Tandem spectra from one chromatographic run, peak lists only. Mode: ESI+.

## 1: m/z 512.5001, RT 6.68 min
peakList = [(256.2486, 100), (283.2495, 96), (512.4994, 68), (510.3372, 22), (257.2538, 18), (284.2489, 14), (228.2158, 12), (184.8684, 10), (275.2626, 10), (123.0150, 9), (510.8285, 7), (311.2802, 7), (274.2564, 6), (509.3283, 6)]

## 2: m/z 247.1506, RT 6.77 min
peakList = [(124.0594, 100), (148.0622, 23), (165.0902, 12), (107.0299, 9), (120.0526, 5), (125.0625, 5), (154.0491, 3), (83.0276, 3), (149.0648, 3)]

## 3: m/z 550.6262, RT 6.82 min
peakList = [(550.6266, 100), (298.3343, 5), (229.1400, 4), (548.6045, 3), (195.0777, 3), (123.0158, 2), (293.1632, 2), (491.3019, 2), (489.2398, 2), (512.2877, 2), (547.8548, 2)]

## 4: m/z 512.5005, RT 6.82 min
peakList = [(256.2488, 100), (283.2502, 59), (512.5006, 38), (284.2531, 16), (257.2491, 11), (274.2625, 11), (228.2133, 7), (184.8698, 6), (237.0950, 6), (311.2820, 5), (197.0541, 5), (510.3138, 4), (107.9380, 4), (251.1105, 4)]

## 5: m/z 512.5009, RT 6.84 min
peakList = [(283.2494, 100), (256.2485, 99), (512.5010, 52), (284.2519, 21), (257.2518, 19), (228.2133, 13), (184.8687, 13), (181.0608, 8), (88.0428, 8), (274.2599, 8), (509.2558, 7), (209.0613, 6), (102.0613, 6), (172.9566, 6)]

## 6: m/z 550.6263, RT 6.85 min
peakList = [(550.6263, 100), (547.3567, 10), (298.3356, 7), (511.2896, 6), (184.8702, 5), (209.0614, 4), (351.1780, 3), (211.1261, 3)]

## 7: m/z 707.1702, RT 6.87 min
peakList = [(707.1700, 100), (551.3208, 4), (705.5084, 4), (495.2671, 4), (437.1923, 3), (704.4657, 3), (357.0590, 3), (607.3956, 3), (705.3781, 2), (360.0212, 2)]

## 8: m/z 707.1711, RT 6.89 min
peakList = [(707.1703, 100), (551.3275, 4), (607.3906, 4), (705.3698, 3), (356.0688, 3), (355.0556, 3), (663.4581, 2), (705.4768, 2), (223.0451, 2), (184.8655, 2), (158.9381, 2), (704.4754, 2), (301.0529, 2), (495.2581, 2)]

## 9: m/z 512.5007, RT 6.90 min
peakList = [(283.2494, 100), (256.2469, 84), (512.5005, 50), (509.3112, 47), (510.3160, 31), (284.2544, 20), (257.2510, 19), (184.8678, 14), (228.2129, 13), (509.2538, 8), (510.5544, 7), (274.2597, 7), (281.1221, 7), (242.8315, 7)]

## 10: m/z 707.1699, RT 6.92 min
peakList = [(707.1695, 100), (495.2631, 4), (551.3240, 3), (663.4528, 3), (355.0586, 3), (705.3678, 2), (607.3948, 2), (357.0578, 2), (223.0456, 2), (552.3327, 2), (358.0600, 1), (608.3920, 1), (252.8536, 1), (184.8675, 1)]

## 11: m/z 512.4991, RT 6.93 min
peakList = [(256.2488, 100), (283.2480, 96), (512.4987, 58), (509.3115, 44), (284.2513, 16), (257.2540, 16), (510.3160, 16), (184.8697, 12), (311.2848, 12), (509.2633, 9), (228.2131, 8), (237.0924, 6), (137.0322, 5)]

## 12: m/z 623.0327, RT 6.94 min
peakList = [(540.0040, 100), (623.0325, 80), (477.9842, 40), (558.0154, 35), (393.9643, 26), (475.9898, 22), (455.9833, 21), (415.9648, 17), (413.9694, 16), (331.9441, 15), (351.9497, 12), (541.0060, 10), (289.9298, 8), (457.9785, 7)]

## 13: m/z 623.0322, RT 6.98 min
peakList = [(540.0040, 100), (623.0314, 94), (477.9843, 52), (558.0152, 34), (393.9616, 22), (455.9823, 22), (475.9870, 22), (413.9695, 17), (415.9666, 15), (331.9433, 13), (541.0046, 13), (351.9520, 9), (457.9782, 8), (289.9307, 6)]

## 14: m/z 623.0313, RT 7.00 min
peakList = [(540.0042, 100), (623.0316, 88), (477.9851, 42), (558.0143, 31), (393.9634, 22), (455.9829, 21), (475.9877, 20), (413.9708, 16), (415.9642, 14), (331.9435, 13), (541.0057, 11), (351.9512, 9), (289.9314, 8), (353.9467, 6)]

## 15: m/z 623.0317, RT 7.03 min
peakList = [(540.0033, 100), (623.0317, 71), (477.9848, 37), (558.0152, 31), (475.9885, 27), (393.9644, 25), (455.9822, 21), (331.9417, 16), (413.9691, 14), (415.9682, 12), (541.0065, 11), (351.9511, 10), (289.9297, 8), (457.9801, 7)]

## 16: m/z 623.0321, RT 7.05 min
peakList = [(540.0038, 100), (623.0315, 73), (477.9857, 34), (558.0152, 28), (393.9630, 27), (475.9903, 23), (455.9830, 22), (331.9421, 14), (413.9707, 14), (415.9659, 13), (541.0078, 11), (351.9488, 10), (289.9317, 7), (269.9244, 6)]

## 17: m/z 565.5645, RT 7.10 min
peakList = [(310.2990, 100), (282.2663, 82), (311.3005, 27), (299.2945, 19), (283.2692, 16), (284.2802, 15), (309.3127, 15), (281.2806, 13), (327.3228, 12), (300.2964, 8), (312.3154, 7), (563.4010, 5), (328.3295, 5), (563.3701, 5)]

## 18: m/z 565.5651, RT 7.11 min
peakList = [(310.2988, 100), (282.2656, 93), (283.2691, 20), (311.3000, 18), (327.3228, 15), (309.3135, 15), (284.2799, 13), (281.2818, 12), (299.2943, 11), (312.3090, 8), (300.2960, 5), (563.3776, 5), (158.9389, 3), (328.3230, 3)]

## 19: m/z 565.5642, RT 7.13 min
peakList = [(310.2990, 100), (282.2657, 96), (311.3024, 26), (283.2673, 19), (327.3261, 18), (281.2823, 17), (309.3146, 16), (284.2795, 13), (299.2942, 11), (312.3071, 6), (267.2529, 6), (184.8686, 6), (328.3270, 6), (565.5668, 5)]

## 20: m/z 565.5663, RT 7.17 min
peakList = [(310.2985, 100), (282.2652, 100), (311.2991, 20), (327.3270, 19), (283.2706, 19), (299.2937, 18), (309.3138, 18), (281.2826, 16), (284.2819, 8), (328.3274, 7), (300.2979, 6), (563.3784, 3), (565.5605, 3), (312.3056, 3)]

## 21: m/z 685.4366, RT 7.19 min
peakList = [(685.4371, 100)]

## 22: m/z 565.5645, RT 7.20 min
peakList = [(310.2996, 100), (282.2656, 100), (299.2939, 21), (309.3145, 21), (283.2682, 20), (311.2997, 20), (327.3256, 18), (281.2802, 16), (563.3828, 7), (284.2804, 7), (267.2520, 6), (328.3275, 5), (312.3111, 5), (300.2936, 4)]

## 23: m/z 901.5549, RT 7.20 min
peakList = [(901.5552, 100), (739.5028, 31), (740.5030, 13), (659.3292, 7), (497.2666, 5), (898.4908, 5), (563.4647, 3), (361.0632, 3), (741.5198, 2), (897.5045, 2), (872.9531, 2), (90.9449, 2)]

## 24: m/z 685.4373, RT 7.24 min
peakList = [(685.4366, 100), (311.2847, 1)]

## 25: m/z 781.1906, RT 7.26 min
peakList = [(781.1919, 100), (116.1160, 5), (299.0524, 3), (357.0604, 3), (355.0551, 3), (300.0490, 3), (105.0406, 2), (184.8695, 2), (226.9345, 2), (779.5199, 2), (777.5698, 2), (779.3417, 2)]

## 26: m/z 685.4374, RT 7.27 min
peakList = [(685.4371, 100)]

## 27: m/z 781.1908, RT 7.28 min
peakList = [(781.1906, 100), (116.1168, 10), (286.9910, 4), (357.0584, 4), (523.4732, 3), (356.0645, 3), (779.6113, 3), (371.0914, 3), (355.0689, 3), (360.0209, 3), (301.0516, 2), (124.0606, 2), (372.0899, 2), (175.0113, 2)]

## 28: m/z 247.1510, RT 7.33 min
peakList = [(124.0597, 100), (148.0620, 30), (165.0902, 12), (107.0300, 8), (125.0624, 7), (83.0264, 7), (120.0531, 5), (189.0950, 3)]

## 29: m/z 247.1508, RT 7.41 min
peakList = [(124.0599, 100), (148.0619, 24), (107.0306, 13), (165.0909, 9), (125.0632, 5), (83.0279, 3), (149.0621, 3), (65.9973, 2)]

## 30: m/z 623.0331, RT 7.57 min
peakList = [(540.0043, 100), (623.0312, 72), (477.9864, 40), (558.0118, 33), (393.9625, 23), (475.9877, 22), (455.9817, 17), (413.9734, 15), (415.9644, 13), (331.9425, 10), (541.0098, 9), (289.9289, 8), (291.9261, 8), (457.9852, 7)]

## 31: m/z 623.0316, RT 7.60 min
peakList = [(623.0309, 100), (540.0018, 98), (477.9839, 43), (558.0159, 33), (475.9917, 29), (393.9635, 24), (415.9642, 20), (455.9839, 19), (413.9712, 18), (331.9409, 13), (621.4177, 11), (541.0088, 11), (351.9496, 10), (289.9320, 10)]

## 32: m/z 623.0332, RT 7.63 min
peakList = [(540.0038, 100), (623.0306, 67), (477.9855, 40), (475.9866, 31), (455.9822, 28), (331.9426, 27), (558.0145, 24), (393.9615, 23), (413.9727, 13), (289.9296, 12), (415.9659, 11), (329.9492, 9), (200.9360, 8), (541.0065, 7)]

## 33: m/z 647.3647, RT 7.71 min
peakList = [(647.3662, 100), (347.1680, 4), (158.9402, 3), (645.4856, 3), (90.9445, 3), (645.5464, 2), (184.8669, 2), (226.9342, 2), (240.9521, 2), (200.9364, 2), (209.0600, 2), (441.2882, 2), (123.0141, 2), (645.3394, 2)]

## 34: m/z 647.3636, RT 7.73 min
peakList = [(647.3633, 100), (645.5047, 3), (441.2828, 2), (147.0913, 2), (158.9408, 2), (226.9311, 2), (175.0136, 1), (240.9486, 1), (123.0166, 1), (184.8701, 1), (347.1664, 1), (349.1852, 1), (283.2490, 1), (341.1440, 1)]

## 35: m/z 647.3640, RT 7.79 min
peakList = [(647.3638, 100), (608.4219, 4), (158.9409, 2), (347.1686, 2), (645.5416, 2), (645.5038, 2), (291.1013, 1), (252.8582, 1), (644.5400, 1), (90.9471, 1), (645.3419, 1), (181.0626, 1), (441.2805, 1), (240.9480, 1)]

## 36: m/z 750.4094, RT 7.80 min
peakList = [(709.3826, 100), (710.3861, 58), (711.3819, 56), (712.3875, 20), (685.4361, 6), (713.3917, 6), (88.0795, 4), (175.0130, 4), (226.9339, 3), (200.9351, 3), (693.3523, 3), (695.3466, 2), (750.4118, 2)]

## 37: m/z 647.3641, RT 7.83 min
peakList = [(647.3638, 100), (608.4207, 35), (347.1683, 15), (645.5555, 14), (441.2883, 12), (645.4838, 11), (189.1434, 10), (609.4249, 9), (184.8670, 8), (240.9477, 8), (223.0799, 7), (291.1052, 7), (176.9922, 6), (181.0641, 6)]

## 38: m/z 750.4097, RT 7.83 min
peakList = [(709.3828, 100), (711.3823, 55), (710.3863, 43), (712.3874, 24), (685.4368, 5), (88.0787, 3), (713.3845, 3), (693.3503, 3), (695.3541, 2), (226.9354, 2), (747.5369, 2), (686.4454, 2)]

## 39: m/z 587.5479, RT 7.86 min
peakList = [(587.5466, 100), (519.2548, 24), (585.4479, 7), (474.3069, 6), (585.5223, 5), (520.2621, 5), (255.2195, 4), (530.3842, 3), (252.8605, 3), (172.9535, 3), (529.4222, 3), (214.9511, 2), (521.2620, 2), (585.3134, 2)]

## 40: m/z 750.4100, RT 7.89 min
peakList = [(709.3817, 100), (710.3857, 50), (711.3827, 49), (712.3856, 20), (750.4146, 3), (685.4388, 3), (226.9374, 3), (693.3569, 3), (713.3866, 3), (88.0804, 3), (90.9441, 2), (158.9406, 2)]

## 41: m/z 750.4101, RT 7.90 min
peakList = [(709.3814, 100), (711.3812, 58), (710.3859, 52), (712.3843, 18), (750.4109, 3), (713.3834, 3), (693.3510, 2), (88.0787, 2), (685.4380, 2), (240.9493, 2)]

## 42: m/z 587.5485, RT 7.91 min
peakList = [(587.5455, 100), (519.2575, 26), (585.4505, 16), (520.2589, 9), (255.2182, 6), (474.3067, 5), (158.9387, 4), (585.3120, 4), (226.9352, 4), (172.9548, 3), (381.1906, 3), (521.2773, 2), (497.2837, 2)]

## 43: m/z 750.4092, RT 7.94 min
peakList = [(709.3823, 100), (711.3814, 51), (710.3840, 51), (712.3807, 19), (693.3552, 3), (226.9315, 3), (88.0805, 2), (713.3875, 2), (685.4288, 2)]

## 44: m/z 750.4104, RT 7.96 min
peakList = [(709.3810, 100), (711.3831, 52), (710.3861, 40), (712.3851, 18), (685.4358, 4), (88.0801, 4), (226.9354, 3), (713.3867, 3), (750.4062, 3), (695.3585, 2)]

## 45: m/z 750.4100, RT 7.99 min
peakList = [(709.3826, 100), (711.3813, 54), (710.3853, 46), (712.3838, 18), (88.0793, 7), (226.9334, 5), (713.3835, 4), (693.3563, 4), (158.9412, 3), (685.4370, 3), (240.9500, 3)]

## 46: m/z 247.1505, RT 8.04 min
peakList = [(124.0596, 100), (148.0623, 25), (107.0302, 14), (165.0902, 8), (125.0638, 5), (149.0661, 2)]

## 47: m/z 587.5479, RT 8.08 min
peakList = [(587.5476, 100), (519.2583, 41), (585.4478, 32), (520.2604, 19), (585.5273, 7), (437.1912, 5), (521.2694, 4), (200.9328, 4), (90.9446, 4), (584.5844, 4), (497.2764, 3), (311.2813, 3), (158.9411, 3), (176.9939, 3)]

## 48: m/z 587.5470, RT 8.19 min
peakList = [(587.5470, 100), (519.2582, 45), (585.4499, 32), (520.2605, 6), (585.5273, 6), (529.3864, 5), (175.0113, 3), (134.9753, 3), (226.9367, 3), (107.9362, 2), (104.9630, 2), (132.9652, 2), (214.9501, 2), (90.9444, 2)]

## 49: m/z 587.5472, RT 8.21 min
peakList = [(587.5467, 100), (585.4487, 39), (519.2579, 32), (520.2572, 10), (585.5179, 5), (158.9385, 4), (90.9426, 4), (199.1502, 4), (529.3898, 4), (184.8672, 3), (303.0787, 3), (181.0670, 3), (123.0150, 2), (255.2175, 2)]

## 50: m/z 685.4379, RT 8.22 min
peakList = [(685.4379, 100), (683.4279, 1)]

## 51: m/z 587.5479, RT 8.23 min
peakList = [(587.5460, 100), (519.2585, 38), (585.4512, 21), (520.2567, 14), (585.5239, 8), (158.9401, 5), (585.3139, 4), (255.2181, 4), (387.2486, 4), (584.5223, 4), (226.9318, 4), (381.1821, 4), (197.0575, 3), (107.9368, 3)]

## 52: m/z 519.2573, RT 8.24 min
peakList = [(519.2585, 100), (517.3716, 9), (158.9420, 5), (459.2987, 4), (193.0602, 3)]

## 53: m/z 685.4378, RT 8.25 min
peakList = [(685.4377, 100)]

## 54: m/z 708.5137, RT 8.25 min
peakList = [(551.3268, 100), (495.2625, 88), (607.3911, 83), (663.4542, 54), (608.3953, 35), (552.3290, 34), (496.2653, 30), (664.4602, 26), (439.1975, 16), (609.3987, 7), (226.9354, 6), (497.2753, 6), (553.3290, 6), (440.2037, 6)]

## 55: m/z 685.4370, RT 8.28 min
peakList = [(685.4367, 100)]

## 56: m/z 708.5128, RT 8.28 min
peakList = [(551.3270, 100), (495.2620, 97), (607.3903, 80), (663.4535, 48), (552.3282, 36), (608.3939, 35), (496.2654, 26), (664.4585, 19), (439.1984, 17), (553.3344, 8), (497.2674, 6), (609.3990, 6), (440.2025, 4), (226.9315, 3)]

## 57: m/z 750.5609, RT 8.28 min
peakList = [(88.0798, 100), (685.4370, 85), (686.4373, 31), (687.4385, 7), (89.0827, 6), (226.9346, 6), (158.9401, 4), (709.3799, 3), (240.9506, 2)]

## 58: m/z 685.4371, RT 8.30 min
peakList = [(685.4368, 100)]

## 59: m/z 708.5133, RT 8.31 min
peakList = [(551.3255, 100), (495.2624, 93), (607.3899, 74), (663.4546, 45), (552.3297, 41), (496.2658, 30), (608.3931, 29), (664.4569, 25), (439.1975, 17), (553.3314, 7), (609.3962, 7), (497.2728, 6), (665.4595, 5), (440.2001, 4)]

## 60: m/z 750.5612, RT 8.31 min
peakList = [(88.0796, 100), (685.4370, 95), (686.4405, 30), (89.0828, 5), (687.4424, 5), (172.9562, 3), (709.3829, 2)]

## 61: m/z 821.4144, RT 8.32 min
peakList = [(685.4373, 100), (686.4406, 47), (687.4434, 13)]

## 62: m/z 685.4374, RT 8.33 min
peakList = [(685.4376, 100)]

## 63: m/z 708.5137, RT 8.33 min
peakList = [(551.3261, 100), (495.2619, 97), (607.3901, 89), (663.4524, 61), (608.3934, 38), (496.2664, 37), (552.3321, 35), (664.4576, 27), (439.1982, 21), (609.3958, 10), (553.3326, 8), (665.4608, 7), (497.2725, 6), (440.1984, 4)]

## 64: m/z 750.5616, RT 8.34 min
peakList = [(685.4374, 100), (88.0799, 95), (686.4424, 33), (687.4459, 11), (89.0822, 5), (226.9352, 3), (158.9408, 3), (240.9519, 3), (709.3739, 2)]

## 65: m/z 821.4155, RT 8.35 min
peakList = [(685.4380, 100), (686.4408, 52), (687.4419, 14), (158.1680, 3), (703.4480, 2)]

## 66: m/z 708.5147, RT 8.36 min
peakList = [(551.3273, 100), (495.2626, 86), (607.3903, 78), (663.4567, 44), (552.3306, 38), (608.3927, 32), (496.2673, 27), (664.4595, 22), (439.1977, 17), (609.3995, 7), (553.3348, 7), (497.2691, 7), (440.2002, 5), (665.4649, 5)]

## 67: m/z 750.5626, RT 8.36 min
peakList = [(685.4357, 100), (88.0798, 85), (686.4408, 33), (687.4459, 8), (89.0824, 7), (226.9360, 3)]

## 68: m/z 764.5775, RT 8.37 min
peakList = [(102.0976, 100), (101.0404, 23), (103.1014, 10), (685.4324, 5)]

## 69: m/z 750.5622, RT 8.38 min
peakList = [(88.0801, 100), (685.4380, 98), (686.4410, 33), (687.4462, 7), (89.0831, 7), (495.2651, 2)]

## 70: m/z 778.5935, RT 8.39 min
peakList = [(116.1151, 100), (118.0941, 11), (117.1180, 11), (226.9348, 3)]

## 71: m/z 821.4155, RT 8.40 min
peakList = [(685.4378, 100), (686.4395, 47), (687.4454, 10), (688.4442, 3)]

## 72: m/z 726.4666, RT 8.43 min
peakList = [(685.4371, 100), (686.4407, 49), (687.4439, 12)]

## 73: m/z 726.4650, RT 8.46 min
peakList = [(685.4371, 100), (686.4404, 51), (687.4429, 13), (688.4453, 2)]

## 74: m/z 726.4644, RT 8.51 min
peakList = [(685.4375, 100), (686.4407, 48), (687.4441, 12)]

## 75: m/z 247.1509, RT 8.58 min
peakList = [(124.0595, 100), (148.0622, 24), (165.0897, 12), (107.0323, 5)]

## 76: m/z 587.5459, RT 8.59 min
peakList = [(587.5485, 100), (519.2602, 38), (520.2624, 9), (585.5275, 8), (158.9409, 6), (226.9335, 4), (585.4418, 3), (90.9452, 3), (584.5174, 3), (240.9534, 3), (175.0120, 3), (223.0693, 3), (181.0598, 2), (132.9631, 2)]

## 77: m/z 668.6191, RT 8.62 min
peakList = [(311.2832, 100), (283.2504, 93), (668.6176, 22), (312.2885, 19), (284.2527, 15), (226.9327, 12), (158.9401, 8), (175.0132, 4), (172.9557, 3), (313.2877, 3), (309.2657, 3), (665.4597, 3), (123.0130, 3), (666.6238, 3)]

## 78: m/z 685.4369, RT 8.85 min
peakList = [(685.4363, 100)]

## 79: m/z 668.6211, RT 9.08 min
peakList = [(311.2837, 100), (283.2499, 95), (668.6212, 40), (312.2862, 23), (226.9336, 16), (284.2537, 15), (158.9407, 10), (90.9456, 6), (176.9924, 5), (107.9363, 5), (309.2633, 4), (200.9335, 4), (313.2915, 4), (337.1118, 3)]

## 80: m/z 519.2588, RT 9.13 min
peakList = [(519.2602, 100), (517.3722, 9), (158.9402, 8), (90.9435, 6), (104.9635, 6), (184.8677, 5), (226.9309, 4), (517.4313, 4), (516.3637, 3), (172.9580, 3), (351.1805, 3), (307.1358, 3), (517.4681, 3)]

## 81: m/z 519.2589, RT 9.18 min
peakList = [(519.2561, 100), (184.8680, 13), (107.9389, 9), (517.3730, 8), (158.9442, 6), (104.9618, 5), (252.8579, 4), (175.9363, 4)]

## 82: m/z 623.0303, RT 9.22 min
peakList = [(540.0024, 100), (623.0291, 88), (558.0123, 41), (477.9848, 39), (200.9320, 27), (393.9620, 27), (413.9669, 22), (455.9824, 22), (475.9873, 20), (541.0087, 17), (415.9642, 16), (331.9412, 14), (214.9506, 13), (252.8609, 10)]

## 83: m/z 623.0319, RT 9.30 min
peakList = [(540.0036, 100), (623.0322, 78), (558.0134, 50), (477.9834, 34), (475.9882, 24), (226.9339, 24), (393.9608, 23), (158.9407, 21), (455.9797, 21), (200.9329, 20), (214.9504, 20), (415.9662, 16), (413.9691, 15), (331.9421, 15)]

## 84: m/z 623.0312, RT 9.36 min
peakList = [(540.0033, 100), (623.0316, 89), (477.9853, 38), (558.0159, 37), (475.9893, 24), (393.9622, 21), (455.9830, 19), (413.9716, 18), (415.9656, 17), (331.9432, 13), (351.9514, 11), (541.0082, 9), (289.9310, 8), (457.9793, 6)]

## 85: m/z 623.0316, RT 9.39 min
peakList = [(540.0031, 100), (623.0314, 84), (477.9859, 43), (558.0145, 32), (475.9891, 28), (393.9633, 25), (455.9818, 23), (415.9654, 18), (413.9692, 16), (331.9438, 13), (351.9492, 9), (541.0055, 9), (290.9157, 7), (289.9293, 7)]

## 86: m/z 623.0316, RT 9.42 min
peakList = [(540.0042, 100), (623.0317, 68), (558.0150, 30), (477.9839, 30), (393.9630, 24), (475.9878, 21), (455.9817, 20), (331.9444, 13), (413.9699, 13), (415.9651, 12), (351.9501, 9), (541.0063, 6), (289.9303, 6), (457.9798, 6)]

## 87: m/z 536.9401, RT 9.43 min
peakList = [(263.1240, 100), (226.1375, 26), (169.1110, 25), (70.0298, 20), (129.0759, 20), (389.1774, 17), (166.0637, 17), (245.1108, 15), (217.1155, 14), (120.0531, 14), (264.1263, 13), (326.1564, 12), (136.0473, 11), (181.0750, 9)]

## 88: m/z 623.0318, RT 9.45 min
peakList = [(540.0035, 100), (623.0316, 76), (477.9850, 37), (558.0143, 35), (475.9880, 24), (393.9628, 23), (455.9824, 20), (413.9697, 18), (415.9658, 15), (331.9449, 14), (541.0063, 9), (289.9297, 8), (351.9512, 8), (457.9784, 7)]

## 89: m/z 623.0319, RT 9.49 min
peakList = [(540.0035, 100), (623.0316, 84), (477.9851, 42), (558.0145, 36), (475.9883, 26), (393.9634, 22), (455.9825, 20), (413.9709, 17), (415.9651, 15), (331.9425, 12), (351.9511, 9), (541.0070, 8), (289.9307, 7), (269.9222, 6)]

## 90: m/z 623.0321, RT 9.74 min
peakList = [(540.0032, 100), (623.0312, 76), (477.9841, 41), (558.0148, 35), (393.9637, 27), (475.9887, 26), (455.9831, 23), (413.9696, 17), (415.9656, 15), (331.9428, 14), (351.9503, 10), (541.0073, 9), (289.9304, 9), (457.9791, 7)]

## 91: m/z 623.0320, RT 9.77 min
peakList = [(540.0035, 100), (623.0314, 78), (477.9848, 36), (558.0141, 33), (393.9626, 24), (475.9882, 23), (455.9815, 20), (415.9662, 15), (413.9695, 15), (331.9431, 14), (351.9510, 10), (541.0060, 9), (289.9303, 8), (457.9792, 6)]

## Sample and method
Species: Propionibacterium sp.
Mass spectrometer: impact HD
Run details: medium: TSB; setting: human skin isolate; material: culture extract of skin isolate; extract: SPE HLB, 100% MeOH elution
Title: Human Skin Microbiome Isolates
Accession: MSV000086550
